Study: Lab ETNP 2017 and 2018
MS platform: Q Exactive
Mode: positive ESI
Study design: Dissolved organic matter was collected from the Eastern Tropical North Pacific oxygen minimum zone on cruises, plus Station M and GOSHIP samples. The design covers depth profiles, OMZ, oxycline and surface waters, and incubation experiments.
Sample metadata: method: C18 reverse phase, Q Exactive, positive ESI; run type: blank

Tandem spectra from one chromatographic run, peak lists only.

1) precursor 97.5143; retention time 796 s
peak_mz	RA (%)
79.054	98.8
80.013	55.7
80.049	69.7
90.948	100.0

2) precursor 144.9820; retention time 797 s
peak_mz	RA (%)
78.997	2.3
81.014	13.6
90.020	7.6
97.008	11.1
100.112	3.1
103.956	10.8
104.009	2.2
121.966	100.0
122.019	98.8
144.982	7.0

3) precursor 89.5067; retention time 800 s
peak_mz	RA (%)
75.497	2.9
77.995	2.4
77.999	11.1
87.004	100.0

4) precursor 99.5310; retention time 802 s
peak_mz	RA (%)
81.070	51.9
82.029	76.5
82.065	89.5
83.024	100.0

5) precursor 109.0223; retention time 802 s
peak_mz	RA (%)
77.001	7.3
81.070	3.1
86.006	100.0
88.952	4.3
95.012	10.0
98.014	2.4

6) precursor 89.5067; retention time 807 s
peak_mz	RA (%)
75.496	5.9
77.999	7.5
86.530	3.7
87.004	100.0
87.506	5.5

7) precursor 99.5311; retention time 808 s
peak_mz	RA (%)
79.018	59.2
79.054	56.4
81.070	47.1
82.065	100.0
83.024	62.7
84.876	47.2

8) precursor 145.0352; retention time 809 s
peak_mz	RA (%)
81.014	11.2
90.020	6.2
97.008	10.4
100.112	5.7
104.009	2.5
121.966	18.7
122.019	100.0
145.035	2.9

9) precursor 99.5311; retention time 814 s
peak_mz	RA (%)
79.018	88.4
82.029	84.1
82.065	40.3
88.023	100.0

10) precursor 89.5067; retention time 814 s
peak_mz	RA (%)
77.999	10.9
87.004	100.0
87.506	4.8

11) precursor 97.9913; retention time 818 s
peak_mz	RA (%)
87.005	100.0

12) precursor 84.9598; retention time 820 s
peak_mz	RA (%)
84.960	95.8
85.028	21.2
85.040	14.1
85.059	100.0
